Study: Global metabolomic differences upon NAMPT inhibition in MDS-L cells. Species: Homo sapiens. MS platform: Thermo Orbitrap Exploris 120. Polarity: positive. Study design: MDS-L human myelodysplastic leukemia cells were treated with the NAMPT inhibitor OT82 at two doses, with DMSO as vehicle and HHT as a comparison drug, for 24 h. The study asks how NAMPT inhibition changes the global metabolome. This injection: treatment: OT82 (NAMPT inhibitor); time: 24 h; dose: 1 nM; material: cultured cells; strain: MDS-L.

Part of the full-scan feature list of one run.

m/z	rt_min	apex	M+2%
158.154	0.70	2.6e5	-
231.084	0.70	2.4e5	-
234.024	0.70	2.4e5	-
168.065	0.70	2.2e5	-
135.003	0.70	1.9e5	-
129.052	0.70	1.6e5	-
323.012	0.70	1.4e5	-
498.736	0.70	1.2e5	-
185.990	0.70	1.0e5	-
366.826	0.70	9.7e4	-
220.118	0.70	4.5e5	-
305.157	0.70	4.1e5	-
358.821	0.70	3.7e5	-
364.829	0.70	3.2e5	-
540.702	0.70	3.1e5	-
124.938	0.70	2.8e5	-
300.863	0.70	2.7e5	-
275.110	0.70	2.6e5	-
268.894	0.70	2.6e5	-
496.739	0.70	2.4e5	-
244.896	0.70	2.3e5	-
596.664	0.70	2.2e5	-
424.785	0.70	2.2e5	-
195.003	0.70	2.0e5	-
378.824	0.70	1.9e5	-
542.747	0.70	1.9e5	-
578.724	0.70	1.9e5	-
484.788	0.70	1.8e5	-
306.871	0.70	1.7e5	-
349.183	0.70	1.7e5	-
462.759	0.70	1.6e5	-
498.783	0.70	1.6e5	-
398.840	0.70	1.6e5	-
464.803	0.70	1.6e5	-
380.821	0.70	1.4e5	-
420.822	0.70	1.4e5	-
476.736	0.70	1.4e5	-
658.665	0.70	1.3e5	-
440.825	0.70	1.3e5	-
592.654	0.70	1.1e5	-
718.620	0.70	1.0e5	-
694.594	0.70	8.0e4	-
278.881	0.71	4.8e5	-
482.744	0.71	4.3e5	-
462.807	0.71	4.3e5	-
240.925	0.71	4.2e5	-
520.765	0.71	2.6e5	-
336.840	0.71	2.4e5	-
502.825	0.71	2.0e5	-
182.902	0.71	1.7e5	-
418.777	0.71	1.7e5	-
580.721	0.71	1.6e5	-
522.762	0.71	1.6e5	-
542.700	0.71	1.6e5	-
600.706	0.71	1.6e5	-
360.819	0.71	1.5e5	-
660.662	0.71	1.4e5	-
484.741	0.71	1.4e5	-
638.679	0.71	1.2e5	-
524.807	0.71	1.2e5	-
114.055	0.71	1.2e5	-
496.721	0.71	1.1e5	-
662.706	0.71	1.1e5	-
636.683	0.71	9.9e4	-
556.677	0.71	9.6e4	-
536.739	0.71	7.0e4	-
518.721	0.71	4.2e5	-
480.747	0.71	4.2e5	-
422.788	0.71	3.8e5	-
436.783	0.71	2.8e5	-
200.907	0.71	2.5e5	-
140.011	0.71	2.3e5	-
600.658	0.71	1.9e5	-
498.718	0.71	1.3e5	-
100.989	0.71	1.3e5	-
534.695	0.71	1.3e5	-
438.762	0.71	1.2e5	-
474.739	0.71	1.2e5	-
440.777	0.71	1.1e5	-
158.096	0.71	9.5e4	-
692.597	0.71	8.6e4	-
640.724	0.71	8.0e4	-
187.126	0.71	7.2e4	-
556.742	0.71	6.6e4	-
454.754	0.71	6.5e4	-
185.115	0.71	5.9e4	-
576.679	0.71	3.1e5	-
516.724	0.71	3.1e5	-
438.780	0.71	2.9e5	-
300.816	0.71	1.4e5	-
532.698	0.71	1.0e5	-
730.553	0.71	6.5e4	-
88.076	0.72	6.7e4	-
554.680	0.72	6.2e4	-
740.458	0.72	6.1e4	-
76.039	0.72	1.2e5	-
174.128	0.72	9.3e4	-
175.090	0.72	8.2e4	-
594.650	0.72	7.4e4	-
199.180	0.72	7.0e4	-
764.485	0.72	6.8e4	-
512.713	0.72	5.3e4	-
496.688	0.72	4.6e4	-
494.742	0.73	1.8e5	-
712.582	0.73	6.4e4	-
143.034	0.73	1.3e5	-
502.678	0.73	6.3e4	-
922.387	0.73	5.2e4	-
812.508	0.73	5.0e4	-
784.488	0.74	9.7e4	-
448.715	0.74	7.1e4	-
83.060	0.74	7.0e4	-
418.730	0.74	6.4e4	-
732.550	0.74	6.3e4	-
285.996	0.74	5.7e4	-
130.086	0.74	5.5e4	-
464.642	0.74	5.0e4	-
696.544	0.74	4.8e4	-
660.614	0.74	9.5e4	-
720.490	0.74	9.3e4	-
510.621	0.74	9.0e4	-
678.505	0.74	8.6e4	-
786.485	0.74	7.0e4	-
848.437	0.74	6.5e4	-
860.417	0.74	5.7e4	-
866.426	0.75	1.2e5	-
798.417	0.75	9.5e4	-
752.505	0.75	7.4e4	-
670.520	0.75	7.3e4	-
858.420	0.75	6.3e4	-
842.398	0.75	5.5e4	-
216.833	0.75	5.4e4	-
924.385	0.75	5.2e4	-
898.361	0.75	4.7e4	-
171.149	0.75	2.1e5	-
724.484	0.75	1.3e5	-
620.547	0.75	1.2e5	-
350.758	0.75	1.0e5	-
786.437	0.75	9.9e4	-
708.523	0.75	9.3e4	-
704.529	0.75	9.2e4	-
554.602	0.75	8.3e4	-
550.656	0.75	8.0e4	-
452.662	0.75	7.6e4	-
390.757	0.75	7.2e4	-
796.419	0.75	7.2e4	-
660.535	0.75	6.8e4	-
552.653	0.75	6.8e4	-
738.461	0.75	6.7e4	-
782.491	0.75	6.2e4	-
554.647	0.75	5.4e4	-
777.488	0.75	5.2e4	-
113.071	0.75	5.1e4	-
438.685	0.75	4.9e4	-
928.425	0.75	4.9e4	-
788.482	0.75	4.7e4	-
312.795	0.75	4.5e4	-
628.535	0.75	4.3e4	-
782.443	0.75	2.1e5	-
746.513	0.75	1.1e5	-
778.448	0.75	9.8e4	-
612.561	0.75	9.8e4	-
408.717	0.75	9.7e4	-
868.422	0.75	7.4e4	-
644.573	0.75	7.3e4	-
202.856	0.75	7.2e4	-
264.779	0.75	7.0e4	-
276.789	0.75	6.7e4	-
684.497	0.75	6.6e4	-
766.482	0.75	6.1e4	-
728.479	0.75	5.9e4	-
560.591	0.75	5.9e4	-
710.520	0.75	5.7e4	-
560.564	0.75	5.7e4	-
762.488	0.75	5.1e4	-
524.635	0.75	5.0e4	-
779.485	0.75	4.6e4	-
502.605	0.75	4.6e4	-
618.523	0.75	4.1e4	-
322.738	0.76	1.4e5	-
502.633	0.76	1.2e5	-
726.481	0.76	1.1e5	-
626.538	0.76	1.0e5	-
500.608	0.76	9.4e4	-
320.771	0.76	8.8e4	-
568.579	0.76	8.6e4	-
440.652	0.76	7.7e4	-
800.414	0.76	7.5e4	-
394.703	0.76	6.1e4	-
556.570	0.76	6.1e4	-
404.686	0.76	5.4e4	-
462.712	0.76	5.4e4	-
464.679	0.76	5.2e4	-
271.965	0.76	4.5e4	-
618.550	0.76	4.1e4	-
382.694	0.76	1.4e5	-
442.649	0.76	1.0e5	-
864.429	0.76	8.6e4	-
840.449	0.76	7.2e4	-
496.644	0.76	7.2e4	-
498.611	0.76	6.5e4	-
129.055	0.76	5.4e4	-
840.402	0.76	5.3e4	-
169.986	0.76	5.1e4	-
386.688	0.76	4.8e4	-
750.555	0.76	4.7e4	-
324.735	0.77	1.8e5	-
326.732	0.77	1.3e5	-
206.820	0.77	1.0e5	-
348.761	0.77	1.0e5	-
380.697	0.77	7.7e4	-
608.615	0.77	7.5e4	-
406.720	0.77	7.3e4	-
558.567	0.77	7.2e4	-
610.612	0.77	6.4e4	-
444.646	0.77	5.8e4	-
468.673	0.77	5.4e4	-
616.525	0.77	4.9e4	-
668.571	0.77	4.8e4	-
384.691	0.77	1.2e5	-
438.655	0.77	6.0e4	-
526.632	0.77	5.6e4	-
268.773	0.77	4.7e4	-
292.800	0.78	1.1e5	-
410.714	0.78	4.8e4	-
80.049	0.78	4.4e4	-
185.077	0.78	4.0e4	-
266.776	0.78	1.0e5	-
208.818	0.78	8.8e4	-
466.676	0.78	8.2e4	-
99.014	0.78	7.8e4	-
102.092	0.78	6.2e4	-
558.739	0.78	4.6e4	-
484.789	0.79	5.6e4	-
164.008	0.79	5.4e4	-
662.706	0.79	4.0e4	-
410.762	0.79	3.0e4	-
290.803	0.79	1.5e5	-
440.825	0.79	6.6e4	-
426.830	0.79	3.5e4	-
84.044	0.80	2.1e5	-
268.821	0.80	1.8e5	-
352.803	0.80	1.1e5	-
524.807	0.80	9.6e4	-
582.765	0.80	9.2e4	-
323.012	0.80	8.8e4	-
560.784	0.80	6.9e4	-
640.724	0.80	6.3e4	-
142.026	0.80	5.7e4	-
556.743	0.80	5.3e4	-
326.014	0.80	5.0e4	-
101.060	0.80	4.8e4	-
702.725	0.80	4.8e4	-
311.983	0.80	3.8e4	-
354.800	0.80	3.7e4	-
96.045	0.80	3.5e4	-
240.925	0.80	4.0e5	-
502.825	0.80	2.4e5	-
622.784	0.80	1.6e5	-
102.055	0.80	1.6e5	-
398.840	0.80	1.0e5	-
742.743	0.80	7.7e4	-
644.766	0.80	5.0e4	-
126.022	0.80	4.1e4	-
192.159	0.80	4.1e4	-
72.081	0.80	3.0e4	-
352.055	0.80	2.6e5	-
480.843	0.80	1.9e5	-
360.884	0.80	1.7e5	-
600.802	0.80	1.5e5	-
450.032	0.80	1.2e5	-
116.995	0.80	1.0e5	-
458.861	0.80	9.6e4	-
157.026	0.80	8.6e4	-
374.037	0.80	7.0e4	-
472.014	0.80	6.0e4	-
338.902	0.80	5.7e4	-
720.761	0.80	4.0e4	-
202.180	0.80	3.7e4	-
145.026	0.80	3.5e4	-
698.779	0.80	3.4e4	-
307.083	0.81	1.9e5	-
144.982	0.81	1.6e5	-
198.087	0.81	7.6e4	-
146.980	0.81	6.8e4	-
490.798	0.81	6.3e4	-
152.071	0.81	5.1e4	-
578.820	0.81	5.0e4	-
613.160	0.81	5.0e4	-
632.739	0.81	4.5e4	-
154.086	0.81	4.4e4	-
168.066	0.81	4.2e4	-
139.050	0.81	4.0e4	-
241.155	0.81	3.5e4	-
180.102	0.81	3.4e4	-
476.322	0.81	3.3e4	-
610.757	0.81	3.2e4	-
156.102	0.81	3.0e4	-
182.081	0.81	4.8e5	-
150.058	0.81	3.8e5	-
176.055	0.81	2.9e5	-
148.043	0.81	2.6e5	-
272.862	0.81	1.7e5	-
370.839	0.81	1.4e5	-
198.037	0.81	1.3e5	-
253.886	0.81	1.0e5	-
220.019	0.81	9.7e4	-
158.045	0.81	9.1e4	-
165.055	0.81	8.8e4	-
215.016	0.81	8.0e4	-
512.780	0.81	7.2e4	-
134.045	0.81	6.5e4	-
166.053	0.81	4.8e4	-
218.139	0.81	4.4e4	-
229.907	0.82	4.7e5	-
251.889	0.82	2.5e5	-
313.889	0.82	1.2e5	-
270.818	0.82	1.1e5	-
414.803	0.82	6.4e4	-
213.983	0.82	4.9e4	-
275.935	0.82	3.9e4	-
195.123	0.82	3.2e4	-
332.934	0.82	2.9e4	-
330.821	0.82	1.6e5	-
392.821	0.82	1.3e5	-
151.937	0.82	1.2e5	-
110.522	0.82	7.7e4	-
348.857	0.82	6.6e4	-
332.818	0.82	4.8e4	-
534.762	0.82	3.9e4	-
290.873	0.82	3.3e4	-
170.961	0.83	1.2e5	-
189.972	0.83	4.3e4	-
191.885	0.83	4.3e4	-
178.949	0.84	3.0e4	-
133.927	0.84	1.3e5	-
190.967	0.84	4.5e4	-
270.933	0.84	4.2e4	-
149.940	0.85	3.7e5	-
231.904	0.85	1.5e5	-
189.888	0.85	5.9e4	-
163.956	0.85	4.3e4	-
227.911	0.85	3.3e4	-
203.975	0.85	4.2e4	-
134.039	0.85	3.8e4	-
228.899	0.85	5.4e4	-
250.880	0.85	3.5e4	-
291.907	0.86	3.7e5	-
293.907	0.86	3.0e4	-
127.979	0.86	1.8e5	-
182.029	0.86	9.7e4	-
251.972	0.86	4.4e4	-
158.998	0.86	3.0e4	-
218.984	0.87	7.8e4	-
131.930	0.87	4.3e5	-
224.948	0.87	1.9e5	-
145.990	0.87	9.7e4	-
176.952	0.87	5.7e4	-
169.006	0.87	4.1e4	-
119.029	0.87	3.5e4	-
236.957	0.88	1.6e5	-
175.954	0.88	5.8e4	-
222.112	0.88	4.1e4	-
225.956	0.88	3.1e4	-
330.073	0.88	1.7e5	-
360.829	0.88	7.5e4	-
173.957	0.88	5.4e4	-
362.826	0.88	4.0e4	-
133.930	0.88	3.0e4	-
125.986	0.89	1.5e5	-
195.968	0.89	1.2e5	-
239.935	0.89	7.9e4	-
198.037	0.89	1.3e5	-
150.058	0.89	1.1e5	-
613.160	0.89	8.5e4	-
428.037	0.89	8.4e4	-
213.941	0.89	6.1e4	-
268.891	0.89	5.3e4	-
334.043	0.89	5.1e4	-
96.515	0.89	3.0e4	-
176.055	0.90	1.6e5	-
148.043	0.90	1.4e5	-
166.053	0.90	9.0e4	-
119.029	0.90	5.9e4	-
215.016	0.90	4.9e4	-
158.045	0.90	4.9e4	-
227.011	0.90	4.3e4	-
140.987	0.90	4.3e4	-
105.520	0.90	2.2e5	-
100.014	0.90	1.3e5	-
129.055	0.90	4.9e4	-
134.045	0.90	4.0e4	-
131.053	0.90	3.0e4	-
253.402	0.90	3.0e4	-
90.507	0.91	3.0e5	-
137.988	0.91	1.4e5	-
201.927	0.91	1.4e5	-
186.993	0.91	1.3e5	-
252.944	0.91	9.2e4	-
264.910	0.91	5.4e4	-
